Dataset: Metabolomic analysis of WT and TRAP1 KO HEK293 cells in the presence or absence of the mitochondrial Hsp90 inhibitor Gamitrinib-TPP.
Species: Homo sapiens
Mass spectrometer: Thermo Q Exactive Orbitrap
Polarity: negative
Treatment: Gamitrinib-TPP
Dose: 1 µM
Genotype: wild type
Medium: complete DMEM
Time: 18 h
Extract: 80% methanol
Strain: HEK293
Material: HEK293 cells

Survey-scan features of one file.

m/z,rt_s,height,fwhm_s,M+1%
272.884,1280,6.5e4,5,-
125.036,1280,4.8e4,15,-
235.954,1280,3.6e4,9,-
310.903,1280,3.4e4,22,19
176.984,1280,3.4e4,20,-
216.929,1280,3.0e4,20,-
283.265,1281,3.6e5,5,19
255.233,1281,3.1e5,5,16
100.986,1281,3.3e4,11,-
119.035,1284,3.6e5,9,5
242.986,1284,3.3e5,15,-
94.981,1284,3.3e5,7,-
89.025,1284,2.1e5,11,-
244.983,1284,1.1e5,15,-
232.979,1284,9.2e4,26,-
86.025,1285,3.5e5,5,-
108.020,1285,3.3e5,5,-
91.030,1285,2.7e5,5,-
88.004,1285,2.4e5,9,-
100.004,1285,2.4e5,5,-
82.030,1285,2.2e5,5,-
74.025,1285,2.0e5,5,-
93.009,1285,1.9e5,7,-
97.004,1285,1.9e5,7,-
82.017,1285,9.8e4,7,-
87.020,1285,8.7e4,5,-
107.013,1285,8.2e4,7,-
72.009,1285,7.4e4,7,-
83.001,1285,6.9e4,7,-
100.041,1285,6.9e4,5,-
103.018,1285,4.1e4,4,-
145.963,1287,1.6e5,4,-
73.017,1287,3.2e4,4,-
141.067,1289,5.3e4,11,-
88.988,1290,3.8e5,9,-
90.010,1290,3.7e5,8,-
88.004,1290,3.2e5,6,-
87.009,1290,3.1e5,9,-
100.004,1290,3.0e5,8,-
82.030,1290,2.9e5,6,-
110.036,1290,2.6e5,13,-
112.004,1290,2.6e5,9,-
97.004,1290,2.5e5,6,-
89.024,1290,2.3e5,6,-
242.985,1290,2.2e5,9,-
94.005,1290,2.0e5,9,-
121.041,1290,1.7e5,9,-
90.020,1290,1.7e5,6,-
104.026,1290,1.6e5,6,-
115.015,1290,1.5e5,13,-
118.015,1290,1.5e5,9,-
130.015,1290,1.3e5,9,-
87.020,1290,1.3e5,6,-
72.009,1290,9.8e4,6,-
100.040,1290,9.2e4,8,-
89.015,1290,8.0e4,8,-
244.982,1290,6.7e4,9,-
79.030,1290,5.9e4,10,-
100.999,1292,3.1e5,6,-
94.981,1292,2.9e5,8,-
74.025,1292,2.7e5,8,-
119.035,1292,2.1e5,6,-
101.036,1292,1.3e5,6,-
109.004,1292,1.3e5,9,-
82.017,1292,1.2e5,6,-
84.028,1292,1.1e5,13,-
107.036,1292,1.1e5,10,-
101.024,1292,1.1e5,8,-
117.031,1292,8.0e4,11,-
82.041,1292,7.0e4,10,-
96.033,1292,6.5e4,9,-
105.046,1292,6.2e4,6,-
121.028,1292,6.2e4,10,-
112.015,1292,5.6e4,10,-
98.012,1292,5.5e4,9,-
121.052,1292,4.8e4,8,-
81.046,1292,4.0e4,8,-
105.009,1292,3.8e4,6,-
145.963,1293,3.6e5,10,-
124.015,1293,2.8e5,9,-
154.948,1293,6.8e4,11,-
151.015,1293,4.5e4,13,-
226.047,1293,2.8e4,11,-
139.051,1294,3.7e5,11,-
131.037,1294,3.4e5,11,-
124.052,1294,3.4e5,13,-
116.035,1294,3.3e5,9,-
155.046,1294,3.3e5,11,-
140.047,1294,3.2e5,11,-
132.030,1294,3.1e5,10,-
120.020,1294,3.0e5,9,-
127.051,1294,2.6e5,11,-
166.994,1294,2.5e5,10,-
126.031,1294,2.5e5,11,-
126.020,1294,2.4e5,13,-
127.015,1294,2.2e5,13,-
123.020,1294,2.2e5,9,-
163.063,1294,2.2e5,11,-
145.052,1294,2.0e5,11,-
115.051,1294,2.0e5,11,-
118.041,1294,1.9e5,11,-
135.031,1294,1.8e5,11,-
154.062,1294,1.7e5,13,-
180.042,1294,1.7e5,13,-
129.031,1294,1.6e5,13,-
144.030,1294,1.6e5,13,-
112.041,1294,1.5e5,9,-
143.046,1294,1.5e5,11,-
110.025,1294,1.4e5,13,-
136.015,1294,1.2e5,13,-
139.015,1294,1.2e5,11,-
156.042,1294,1.1e5,11,-
173.047,1294,9.8e4,11,-
157.026,1294,9.4e4,11,-
73.030,1294,8.3e4,14,-
130.051,1294,8.1e4,13,-
154.026,1294,8.0e4,11,-
142.026,1294,7.7e4,11,-
169.026,1294,7.2e4,11,-
145.016,1294,6.0e4,9,-
124.041,1294,5.8e4,13,-
111.056,1294,5.6e4,13,-
142.015,1294,5.5e4,13,-
126.056,1294,4.9e4,11,-
145.026,1294,4.7e4,13,-
112.052,1294,4.3e4,13,-
143.010,1294,3.7e4,11,-
116.026,1296,3.1e5,10,-
135.020,1296,2.7e5,11,-
153.031,1296,2.4e5,11,-
191.020,1296,2.1e5,9,-
175.025,1296,1.8e5,9,-
175.063,1296,1.8e5,11,-
149.009,1296,1.6e5,11,-
232.925,1296,1.6e5,5,-
156.030,1296,1.5e5,13,-
174.947,1296,1.4e5,29,-
115.004,1296,1.3e5,10,-
165.042,1296,1.1e5,11,-
140.035,1296,1.0e5,13,-
159.031,1296,8.5e4,13,-
142.051,1296,7.6e4,13,-
143.037,1296,6.5e4,11,-
174.041,1296,5.4e4,13,-
148.015,1296,5.3e4,13,-
158.046,1296,5.2e4,13,-
449.972,1299,3.7e5,5,-
197.976,1299,3.2e5,6,-
230.986,1299,3.1e5,5,-
394.005,1299,2.9e5,5,-
301.985,1299,2.6e5,5,-
128.961,1299,2.2e5,5,-
218.941,1299,2.0e5,5,-
397.963,1299,1.8e5,6,-
215.983,1299,1.7e5,6,-
223.029,1299,1.4e5,10,-
373.999,1299,1.3e5,6,-
220.938,1299,1.3e5,10,-
247.973,1299,1.2e5,4,-
234.981,1299,1.2e5,6,-
297.047,1299,1.1e5,10,-
192.002,1299,1.1e5,6,-
212.979,1299,9.1e4,10,-
179.989,1299,7.6e4,10,-
240.059,1299,7.5e4,6,-
130.992,1299,6.5e4,4,-
632.970,1299,6.5e4,10,-
114.044,1299,5.8e4,10,-
112.999,1301,3.5e5,9,-
313.079,1301,3.0e5,10,-
89.043,1301,2.9e5,8,-
115.004,1301,1.8e5,9,-
149.009,1301,1.8e5,9,-
118.999,1301,1.4e5,9,-
172.025,1301,1.3e5,9,-
103.999,1301,7.3e4,10,-
115.077,1301,6.8e4,9,-
128.997,1301,6.4e4,9,-
169.963,1301,6.4e4,9,-
129.056,1301,6.3e4,9,-
314.078,1301,6.2e4,10,-
315.075,1301,4.7e4,10,-
87.045,1301,4.4e4,8,-
143.071,1301,4.0e4,9,-
132.057,1302,3.8e5,9,-
154.062,1302,3.7e5,6,-
115.015,1302,3.6e5,6,-
135.031,1302,3.6e5,8,-
89.025,1302,3.5e5,8,-
166.994,1302,3.5e5,8,-
153.031,1302,3.5e5,8,-
94.005,1302,3.5e5,6,-
178.062,1302,3.5e5,8,-
242.985,1302,3.3e5,8,-
104.026,1302,3.3e5,8,-
132.020,1302,3.3e5,9,-
161.047,1302,3.3e5,9,-
138.067,1302,3.2e5,8,-
175.063,1302,3.2e5,8,-
146.036,1302,3.2e5,9,16
143.046,1302,3.1e5,6,-
109.004,1302,3.1e5,6,-
118.005,1302,3.1e5,9,-
147.031,1302,3.1e5,8,-
151.051,1302,3.0e5,9,-
168.041,1302,3.0e5,8,-
118.015,1302,3.0e5,6,-
179.058,1302,2.9e5,8,-
180.042,1302,2.9e5,8,-
130.015,1302,2.8e5,8,-
90.020,1302,2.8e5,8,-
123.057,1302,2.7e5,8,-
101.036,1302,2.6e5,8,-
87.020,1302,2.6e5,6,-
167.046,1302,2.5e5,9,-
139.015,1302,2.4e5,8,-
144.030,1302,2.3e5,8,-
107.013,1302,2.3e5,8,-
156.042,1302,2.2e5,6,-
136.015,1302,2.2e5,6,-
182.057,1302,2.2e5,8,-
82.017,1302,2.2e5,6,-
191.058,1302,2.2e5,8,-
171.041,1302,2.2e5,8,-
162.067,1302,2.1e5,8,-
107.036,1302,2.1e5,8,-
89.015,1302,2.1e5,6,-
160.052,1302,2.0e5,8,-
170.057,1302,2.0e5,8,-
72.009,1302,1.9e5,6,-
119.035,1302,1.9e5,8,-
121.028,1302,1.9e5,6,-
137.047,1302,1.9e5,8,-
149.036,1302,1.8e5,9,-
193.073,1302,1.8e5,8,-
165.042,1302,1.8e5,8,-
162.031,1302,1.8e5,8,-
156.030,1302,1.7e5,8,-
131.046,1302,1.7e5,9,-
100.041,1302,1.7e5,8,-
173.047,1302,1.7e5,6,-
157.052,1302,1.7e5,8,-
176.047,1302,1.6e5,9,-
194.057,1302,1.6e5,8,-
142.026,1302,1.6e5,6,-
103.018,1302,1.6e5,6,-
105.046,1302,1.6e5,8,-
101.024,1302,1.6e5,6,-
147.068,1302,1.6e5,6,-
112.015,1302,1.6e5,8,-
205.073,1302,1.5e5,8,-
159.031,1302,1.5e5,8,-
157.026,1302,1.5e5,8,-
177.042,1302,1.5e5,8,-
79.030,1302,1.4e5,6,-
140.035,1302,1.4e5,8,-
154.026,1302,1.4e5,6,-
130.051,1302,1.4e5,8,-
82.041,1302,1.4e5,8,-
89.996,1302,1.3e5,10,-
208.073,1302,1.3e5,8,-
142.051,1302,1.3e5,8,-
157.062,1302,1.3e5,9,-
151.063,1302,1.3e5,8,-
159.068,1302,1.3e5,8,-
96.033,1302,1.3e5,6,-
187.063,1302,1.3e5,6,-
159.041,1302,1.3e5,8,-
112.052,1302,1.3e5,8,-
148.025,1302,1.3e5,8,-
143.036,1302,1.2e5,8,-
96.020,1302,1.2e5,8,-
189.078,1302,1.2e5,6,-
166.026,1302,1.2e5,8,-
244.982,1302,1.2e5,8,-
167.057,1302,1.2e5,9,-
123.031,1302,1.2e5,8,-
165.031,1302,1.1e5,8,-
121.052,1302,1.1e5,8,-
183.041,1302,1.1e5,9,-
94.041,1302,1.1e5,8,-
145.026,1302,1.1e5,8,-
73.030,1302,1.1e5,6,-
81.046,1302,1.1e5,8,-
84.020,1302,1.1e5,8,-
180.078,1302,1.1e5,6,-
169.026,1302,1.0e5,8,-
192.078,1302,1.0e5,8,-
184.073,1302,9.9e4,8,-
196.073,1302,9.9e4,8,-
145.016,1302,9.8e4,8,-
105.010,1302,9.8e4,8,-
203.058,1302,9.8e4,8,-
119.049,1302,9.6e4,8,-
121.004,1302,9.5e4,8,-
138.020,1302,9.4e4,8,-
185.057,1302,9.2e4,8,-
195.052,1302,9.2e4,8,-
163.026,1302,9.2e4,8,-
209.068,1302,9.1e4,8,-
142.015,1302,9.0e4,8,-
144.044,1302,8.8e4,8,-
130.029,1302,8.8e4,8,-
142.062,1302,8.7e4,6,-
126.056,1302,8.7e4,8,-
151.026,1302,8.6e4,9,-
173.057,1302,8.4e4,6,-
144.020,1302,8.2e4,8,-
198.052,1302,8.1e4,8,-
171.068,1302,7.9e4,8,-
79.018,1302,7.9e4,8,-
160.025,1302,7.7e4,8,-
210.052,1302,7.6e4,8,-
174.041,1302,7.5e4,8,-
192.042,1302,7.2e4,9,-
151.015,1302,7.2e4,8,-
212.068,1302,7.1e4,8,-
172.063,1302,7.0e4,6,-
143.010,1302,6.7e4,8,-
105.033,1302,6.7e4,5,-
184.036,1302,6.6e4,8,-
121.016,1302,6.6e4,8,-
170.047,1302,6.5e4,8,-
104.035,1302,6.5e4,8,-
158.046,1302,6.4e4,8,-
181.062,1302,6.3e4,9,-
227.015,1302,6.2e4,8,-
158.057,1302,6.1e4,8,-
145.062,1302,6.0e4,8,-
135.044,1302,5.8e4,8,-
118.051,1302,5.8e4,6,-
178.973,1302,5.7e4,8,-
129.019,1302,5.4e4,8,-
105.019,1302,5.4e4,8,-
144.042,1302,5.1e4,8,-
196.036,1302,5.0e4,9,-
158.009,1302,4.5e4,8,-
173.083,1302,4.5e4,9,-
71.014,1302,4.3e4,8,-
160.063,1302,4.3e4,9,-
201.052,1302,4.1e4,13,-
175.036,1302,4.1e4,8,-
199.073,1302,4.0e4,8,-
162.041,1302,3.7e4,10,-
185.047,1302,3.7e4,6,-
189.052,1302,3.6e4,13,-
186.078,1302,3.2e4,6,-
80.026,1303,6.1e4,8,-
197.057,1303,5.3e4,8,-
143.108,1303,4.4e4,9,-
157.015,1303,2.7e4,14,-
